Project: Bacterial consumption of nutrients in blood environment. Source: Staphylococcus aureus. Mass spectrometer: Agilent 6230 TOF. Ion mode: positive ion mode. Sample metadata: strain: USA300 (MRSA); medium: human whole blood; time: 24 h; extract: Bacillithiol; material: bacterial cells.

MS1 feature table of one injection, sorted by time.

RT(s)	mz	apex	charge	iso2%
1352	281.138	1.4e4	-	-
1352	216.082	9.5e3	-	-
1353	216.087	9.6e3	-	-
1354	199.127	1.0e4	-	-
1355	159.011	2.2e4	-	-
1355	278.213	1.6e4	-	-
1356	278.148	9.6e3	-	-
1357	233.081	1.8e4	-	-
1358	252.990	9.1e3	-	-
1359	315.029	9.7e3	-	-
1359	369.061	7.8e3	-	-
1363	192.071	1.4e4	-	-
1363	296.157	1.1e4	-	-
1364	132.074	2.9e4	-	-
1365	189.064	9.5e3	-	-
1366	235.118	1.8e4	-	-
1366	150.571	8.7e3	-	-
1367	254.117	1.0e4	-	-
1367	325.155	9.7e3	-	-
1368	246.066	2.2e4	-	-
1368	266.111	8.8e3	-	-
1368	321.027	8.7e3	-	-
1368	264.111	8.5e3	-	-
1369	322.188	1.7e4	-	-
1369	112.552	1.7e4	-	-
1369	172.092	1.1e4	-	-
1370	200.032	1.5e4	-	-
1370	142.066	1.1e4	-	-
1370	316.977	8.4e3	-	-
1371	233.083	1.7e4	-	-
1371	285.115	1.7e4	-	-
1371	199.084	1.2e4	-	-
1372	213.103	2.1e4	-	-
1372	115.080	1.5e4	-	-
1373	248.086	1.4e4	-	-
1373	172.087	1.2e4	-	-
1374	92.067	1.6e4	-	-
1374	297.153	1.4e4	-	-
1375	266.117	8.0e3	-	-
1376	295.207	2.0e4	-	-
